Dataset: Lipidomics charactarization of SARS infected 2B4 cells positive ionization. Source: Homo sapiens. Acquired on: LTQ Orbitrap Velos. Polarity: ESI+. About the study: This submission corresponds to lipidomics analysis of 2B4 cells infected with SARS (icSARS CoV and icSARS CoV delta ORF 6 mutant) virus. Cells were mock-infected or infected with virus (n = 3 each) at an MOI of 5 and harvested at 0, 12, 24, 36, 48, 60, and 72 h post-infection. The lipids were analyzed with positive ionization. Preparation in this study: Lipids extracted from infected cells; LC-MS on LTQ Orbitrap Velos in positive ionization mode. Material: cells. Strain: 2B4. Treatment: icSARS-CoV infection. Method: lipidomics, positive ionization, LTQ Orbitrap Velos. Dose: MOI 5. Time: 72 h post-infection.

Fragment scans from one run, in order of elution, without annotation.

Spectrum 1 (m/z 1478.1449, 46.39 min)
{718.6141, 858} | {732.7078, 145} |
{734.6256, 166} | {744.6718, 182} |
{746.7032, 44} | {760.6404, 999} |
{774.6602, 154} | {901.6984, 46} |
{943.7622, 90} | {1419.1479, 69}

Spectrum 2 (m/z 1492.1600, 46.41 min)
{718.5962, 688} | {732.6005, 202} |
{744.6415, 250} | {745.6216, 115} |
{746.6790, 218} | {747.6426, 151} |
{748.6293, 337} | {758.7563, 50} |
{760.7012, 146} | {762.7433, 45} |
{774.6193, 999} | {788.7346, 125} |
{901.6993, 55} | {931.7761, 33} |
{957.7842, 94} | {1433.1466, 87}

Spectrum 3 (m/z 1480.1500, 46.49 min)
{718.6167, 545} | {719.6198, 795} |
{720.6203, 566} | {732.6335, 133} |
{733.6333, 151} | {734.5963, 244} |
{735.5870, 196} | {736.5662, 101} |
{744.6630, 83} | {745.6360, 201} |
{746.6403, 262} | {748.7058, 91} |
{760.6418, 690} | {761.6320, 999} |
{762.6354, 561} | {774.6290, 207} |
{775.6373, 155} | {776.6316, 91} |
{902.7510, 74} | {944.7645, 73} |
{945.6562, 57} | {1421.1057, 165}

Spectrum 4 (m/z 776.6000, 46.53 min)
{184.0134, 999} | {185.0210, 267} |
{185.9951, 104} | {385.2599, 60} |
{387.2694, 85} | {390.2589, 243} |
{392.2822, 166} | {635.6638, 31} |
{758.5786, 53}

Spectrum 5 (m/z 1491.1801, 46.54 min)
{718.6561, 51} | {719.5652, 58} |
{720.7076, 38} | {744.6098, 566} |
{745.6166, 900} | {746.6138, 999} |
{747.6312, 824} | {758.7039, 108} |
{759.7017, 190} | {760.7030, 110} |
{761.7797, 72} | {771.7755, 62} |
{772.6505, 69} | {773.7000, 61} |
{928.8124, 105} | {929.7747, 71} |
{930.7964, 48} | {1432.2443, 115}

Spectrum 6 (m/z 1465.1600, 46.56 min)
{718.6298, 504} | {719.6412, 671} |
{720.6227, 346} | {721.6177, 219} |
{732.6497, 88} | {733.6296, 121} |
{734.7342, 47} | {735.7767, 36} |
{744.6169, 164} | {745.6544, 380} |
{746.6536, 999} | {747.6433, 744} |
{759.6840, 45} | {760.6600, 134} |
{761.6205, 120} | {901.9259, 45} |
{902.8392, 55} | {929.7614, 65} |
{930.7794, 47} | {1406.3015, 122}

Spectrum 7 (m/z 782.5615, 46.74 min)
{184.0399, 352} | {599.5339, 84} |
{627.5646, 999} | {628.2960, 31} |
{641.5798, 88} | {723.5166, 472}

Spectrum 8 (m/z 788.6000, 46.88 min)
{184.0057, 999} | {184.9950, 228} |
{185.9891, 64} | {603.5433, 174}

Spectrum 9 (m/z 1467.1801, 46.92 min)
{718.6409, 158} | {719.6298, 304} |
{720.6218, 658} | {721.6208, 636} |
{722.6312, 94} | {732.6122, 34} |
{733.7247, 50} | {734.7227, 118} |
{735.6293, 127} | {745.6368, 54} |
{746.6348, 669} | {747.6440, 999} |
{748.6573, 476} | {749.6226, 252} |
{760.6417, 122} | {761.6592, 144} |
{762.6638, 53} | {903.7848, 70} |
{904.6923, 57} | {929.6774, 46} |
{930.7203, 60} | {1408.1627, 93}

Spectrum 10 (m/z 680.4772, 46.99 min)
{535.6491, 93} | {557.6057, 62} |
{568.4559, 71} | {623.7051, 267} |
{624.4604, 999} | {652.7083, 32} |
{661.9630, 45} | {662.8273, 98} |
{663.5053, 179}

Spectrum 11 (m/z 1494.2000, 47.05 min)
{719.6788, 35} | {720.6324, 87} |
{734.6241, 64} | {745.6912, 31} |
{746.6525, 659} | {747.6403, 999} |
{748.6447, 665} | {749.6774, 45} |
{760.6517, 128} | {761.6559, 182} |
{762.6415, 98} | {774.6470, 77} |
{930.7218, 78} | {931.7043, 58} |
{1435.1685, 66}

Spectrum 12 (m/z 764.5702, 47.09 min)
{184.0193, 155} | {185.0878, 57} |
{186.0614, 49} | {378.2803, 999} |
{387.3014, 468} | {392.2843, 46} |
{404.2939, 99} | {406.4015, 80} |
{579.5682, 32} | {623.5482, 249} |
{746.5897, 158}

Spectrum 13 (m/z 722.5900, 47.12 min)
{184.0327, 999} | {185.0057, 323} |
{186.0295, 134} | {663.5029, 152}

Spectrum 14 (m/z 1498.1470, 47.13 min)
{718.6239, 111} | {735.6496, 109} |
{744.7151, 126} | {746.8390, 159} |
{748.7078, 999} | {749.6426, 595} |
{750.7312, 459} | {751.7241, 191} |
{752.5775, 125} | {761.6852, 127} |
{762.5935, 241} | {763.8187, 117} |
{764.5923, 198} | {775.8128, 198} |
{778.1045, 283} | {778.8241, 135} |
{780.6671, 179} | {820.8524, 108} |
{919.5677, 118} | {932.6965, 183} |
{933.8358, 109} | {1438.4021, 123}

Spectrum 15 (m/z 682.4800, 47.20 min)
{264.2121, 642} | {265.2579, 42} |
{345.3077, 164} | {427.2893, 35} |
{502.5064, 999} | {504.5157, 166} |
{520.5144, 308} | {536.5517, 270} |
{547.6508, 73} | {558.5267, 252} |
{625.8216, 31} | {626.5689, 63} |
{664.6611, 129} | {665.5522, 195} |
{673.7875, 83} | {675.6559, 79}

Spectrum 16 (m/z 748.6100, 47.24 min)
{184.0315, 999} | {185.0249, 267} |
{186.0153, 110}

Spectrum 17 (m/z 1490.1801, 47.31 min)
{718.6003, 76} | {720.6718, 73} |
{744.6180, 642} | {745.8137, 53} |
{746.6295, 999} | {758.6652, 128} |
{760.7434, 106} | {770.7268, 68} |
{772.6339, 127} | {927.6882, 67} |
{929.7104, 61} | {1431.1720, 48}

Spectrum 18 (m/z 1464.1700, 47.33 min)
{718.6021, 610} | {719.6837, 62} |
{720.6321, 375} | {732.6371, 91} |
{734.6915, 41} | {744.6248, 265} |
{745.6012, 38} | {746.6449, 999} |
{747.5933, 34} | {758.7384, 75} |
{760.6412, 95} | {901.7968, 77} |
{927.7566, 46} | {929.7140, 49} |
{1405.1954, 72}

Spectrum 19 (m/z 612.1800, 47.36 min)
{91.0574, 75} | {149.0445, 190} |
{221.0839, 291} | {222.0840, 81} |
{223.0804, 113} | {239.0946, 169} |
{241.0911, 81} | {281.0508, 115} |
{283.0479, 84} | {285.0089, 323} |
{286.0092, 122} | {287.0060, 245} |
{299.0611, 171} | {300.0613, 81} |
{301.0578, 130} | {346.9720, 64} |
{355.0692, 640} | {356.0699, 366} |
{357.0666, 999} | {402.9821, 104} |
{417.0330, 92} | {420.9924, 83}

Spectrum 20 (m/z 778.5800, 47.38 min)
{385.2915, 57} | {386.2822, 107} |
{387.3000, 78} | {389.3281, 393} |
{390.2831, 999} | {392.2935, 218} |
{393.2995, 290} | {394.2901, 148} |
{637.5910, 71} | {760.5885, 213}

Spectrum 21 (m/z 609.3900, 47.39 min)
{328.0813, 31} | {383.1401, 90} |
{384.1432, 196} | {385.1466, 181} |
{439.2017, 117} | {440.2055, 554} |
{441.2086, 627} | {495.2587, 55} |
{496.2682, 443} | {497.2706, 999} |
{553.3295, 46}

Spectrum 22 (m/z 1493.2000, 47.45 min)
{720.6301, 45} | {721.6318, 55} |
{746.6219, 999} | {747.6395, 969} |
{748.7216, 41} | {760.6633, 145} |
{761.6566, 164} | {772.7263, 70} |
{773.7452, 70} | {929.8485, 65} |
{930.7295, 89} | {1434.2756, 69}

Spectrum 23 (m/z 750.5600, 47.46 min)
{131.0871, 31} | {133.1010, 31} |
{184.0730, 999} | {185.0766, 381} |
{186.0775, 403} | {187.0812, 70} |
{266.2841, 40} | {364.2614, 43} |
{387.2899, 138} | {392.2932, 37} |
{439.1886, 32} | {495.2408, 38}

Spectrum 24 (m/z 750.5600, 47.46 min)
{184.0405, 999} | {185.0425, 416} |
{186.0137, 370} | {187.0246, 83} |
{359.2646, 150} | {361.2584, 139} |
{364.2626, 996} | {365.2811, 65} |
{387.3223, 533} | {390.2555, 498} |
{392.2958, 444} | {609.6928, 145} |
{663.5607, 42} | {732.5519, 253}

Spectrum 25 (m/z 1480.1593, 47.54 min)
{719.7325, 56} | {720.6238, 999} |
{721.5691, 61} | {733.7712, 40} |
{734.6317, 370} | {746.6072, 380} |
{747.8301, 49} | {748.7800, 62} |
{760.6198, 758} | {761.7388, 77} |
{774.6290, 151} | {917.7233, 44} |
{943.7611, 90} | {1421.2001, 65}

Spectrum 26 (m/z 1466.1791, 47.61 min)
{719.7205, 33} | {720.6244, 921} |
{721.6632, 38} | {734.6521, 163} |
{746.6389, 999} | {747.6274, 70} |
{748.6230, 31} | {760.6417, 152} |
{903.6929, 84} | {929.7526, 84} |
{1407.1663, 81}

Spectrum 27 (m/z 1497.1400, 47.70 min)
{721.7479, 272} | {722.7158, 177} |
{723.7133, 153} | {735.6918, 56} |
{736.6753, 93} | {746.5782, 74} |
{747.6539, 387} | {748.6600, 999} |
{749.6266, 759} | {750.6323, 472} |
{751.7200, 79} | {760.6379, 45} |
{761.7097, 78} | {762.6674, 174} |
{763.7492, 180} | {764.8217, 102} |
{774.6625, 205} | {775.7865, 211} |
{776.6687, 121} | {777.7079, 93} |
{932.7413, 77} | {960.7798, 51}

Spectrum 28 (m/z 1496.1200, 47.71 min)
{720.6040, 91} | {721.7287, 192} |
{722.7941, 110} | {734.6556, 53} |
{735.6339, 135} | {746.7921, 245} |
{747.6922, 699} | {748.6793, 999} |
{749.6506, 881} | {750.6538, 210} |
{760.7517, 96} | {761.7411, 158} |
{762.7585, 123} | {763.7115, 127} |
{764.6193, 49} | {774.6826, 128} |
{775.7261, 161} | {789.6274, 54} |
{931.8436, 43} | {932.9381, 94} |
{933.8888, 60} | {1437.3629, 75}

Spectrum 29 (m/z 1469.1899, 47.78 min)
{720.6198, 377} | {721.6331, 999} |
{722.6250, 814} | {723.6141, 365} |
{734.6946, 107} | {735.6671, 142} |
{736.6684, 151} | {737.6766, 42} |
{746.6583, 396} | {747.6476, 897} |
{748.6521, 988} | {749.7150, 461} |
{760.7634, 50} | {761.6642, 135} |
{762.6471, 137} | {763.7104, 57} |
{904.7993, 56} | {905.7467, 73} |
{930.7791, 58} | {931.7985, 71} |
{932.8225, 36} | {1410.2771, 144}

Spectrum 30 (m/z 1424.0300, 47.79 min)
{678.5160, 114} | {688.8165, 52} |
{692.5267, 149} | {702.9678, 87} |
{703.5830, 102} | {704.6191, 388} |
{705.5646, 103} | {706.6587, 809} |
{718.6428, 674} | {720.6828, 999} |
{721.7191, 469} | {732.6139, 232} |
{734.8557, 243} | {746.7577, 295} |
{887.7664, 117} | {901.8104, 96} |
{902.5659, 73} | {903.6655, 213} |
{904.7792, 181} | {929.7645, 45} |
{930.7297, 67} | {1365.2405, 84}
